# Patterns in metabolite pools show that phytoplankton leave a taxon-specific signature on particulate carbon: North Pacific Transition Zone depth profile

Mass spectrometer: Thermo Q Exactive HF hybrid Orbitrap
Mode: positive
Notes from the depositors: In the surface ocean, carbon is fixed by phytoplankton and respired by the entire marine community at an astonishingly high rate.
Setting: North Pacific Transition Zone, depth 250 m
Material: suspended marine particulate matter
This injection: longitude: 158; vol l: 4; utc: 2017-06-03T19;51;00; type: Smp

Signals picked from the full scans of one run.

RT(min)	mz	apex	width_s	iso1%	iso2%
5.85	95.024	2.0e5	617	-	-
5.86	61.040	1.0e6	428	-	-
5.91	166.086	1.5e5	36	-	-
5.97	195.081	2.7e5	46	-	-
6.00	130.159	4.4e5	533	-	-
6.09	174.137	2.2e5	29	-	-
6.15	210.160	1.5e5	292	-	-
6.50	125.082	6.2e5	246	-	-
6.50	97.077	4.3e5	133	-	-
6.52	124.087	1.9e6	421	-	-
6.52	110.072	5.3e5	174	-	-
6.56	125.071	9.9e5	393	-	-
6.62	88.076	5.0e5	120	-	-
6.64	213.094	1.6e5	10	-	-
6.70	144.102	6.1e5	22	9	-
6.70	137.046	5.9e5	25	-	-
6.77	98.072	5.9e5	182	-	-
6.77	122.071	1.7e5	507	-	-
6.81	132.102	1.2e6	44	6	-
6.84	225.207	2.0e5	287	-	-
6.87	127.073	1.8e5	13	-	-
6.88	76.076	1.1e7	20	3	-
6.93	285.144	1.7e5	24	-	-
6.96	128.082	2.5e5	125	-	-
7.00	112.051	1.3e6	13	6	-
7.15	97.077	4.1e5	85	-	-
7.21	95.061	8.2e6	290	6	-
7.21	126.066	1.7e6	190	-	-
7.21	250.051	2.7e5	164	-	-
7.23	112.087	4.0e6	288	-	-
7.32	424.186	2.2e5	154	-	-
7.33	186.124	1.4e6	143	10	-
7.33	179.005	1.2e6	17	6	-
7.33	156.077	1.7e5	139	-	-
7.39	213.123	3.9e5	365	-	-
7.39	136.087	2.7e5	485	-	-
7.39	550.709	2.6e5	100	-	-
7.41	445.166	1.3e6	161	-	-
7.45	119.084	3.9e5	18	-	-
7.45	87.094	3.0e5	18	-	-
7.47	656.253	6.6e5	112	32	-
7.48	118.086	9.6e7	17	6	-
7.48	423.183	1.3e6	261	-	-
7.48	133.099	8.8e5	18	8	-
7.48	113.091	2.3e5	202	-	-
7.50	141.066	4.0e5	16	-	-
7.51	446.169	2.1e5	106	-	-
7.53	111.056	4.6e5	60	-	-
7.54	204.123	3.1e5	19	-	-
7.57	434.168	1.6e5	93	-	-
7.59	128.082	2.5e5	83	-	-
7.62	157.097	2.2e5	23	-	-
7.63	136.051	5.0e5	23	7	-
7.65	153.077	2.1e6	23	6	4
7.66	124.041	1.5e5	19	-	-
7.75	213.094	2.5e5	63	-	-
7.77	190.108	1.8e5	130	-	-
7.78	103.956	2.1e5	10	-	-
7.83	138.136	2.0e5	14	-	-
7.87	131.118	2.8e5	273	-	-
7.89	139.143	5.8e5	14	7	-
7.89	87.092	2.0e5	4	-	-
7.89	102.067	1.8e5	537	-	-
7.99	138.055	4.2e6	14	7	-
7.99	118.123	2.7e5	145	-	-
8.01	96.064	3.4e5	51	-	-
8.01	328.624	2.1e5	91	-	-
8.10	212.095	5.6e7	255	-	-
8.10	273.148	1.2e6	148	11	-
8.10	130.967	2.0e5	114	-	-
8.22	175.108	2.5e5	19	-	-
8.24	104.071	1.7e6	207	5	-
8.25	333.169	8.8e5	12	13	4
8.25	87.092	1.9e5	5	-	-
8.27	122.081	3.6e6	12	5	-
8.28	61.040	1.3e6	144	-	-
8.30	143.082	5.8e5	17	7	-
8.31	171.113	4.6e6	206	-	-
8.31	213.099	4.3e6	253	-	-
8.34	162.113	7.4e5	17	8	-
8.37	172.116	4.1e5	206	-	-
8.37	97.077	3.2e5	39	-	-
8.37	274.057	1.6e5	50	-	-
8.39	129.102	3.6e5	96	-	-
8.39	170.118	3.3e5	17	-	-
8.39	131.118	2.6e5	7	-	-
8.40	275.091	4.2e5	54	-	-
8.40	174.039	2.1e5	12	-	-
8.42	152.057	4.0e6	13	6	-
8.42	103.956	2.2e5	19	-	-
8.46	106.087	5.5e5	11	-	-
8.48	214.099	4.2e5	244	-	-
8.49	194.085	4.7e5	146	-	-
8.49	111.056	4.2e5	35	-	-
8.51	168.069	3.0e5	50	-	-
8.51	213.094	2.6e5	17	-	-
8.52	148.097	4.0e5	16	8	-
8.52	110.072	3.6e5	131	-	-
8.52	146.118	1.9e5	17	-	-
8.54	63.064	3.1e5	446	-	-
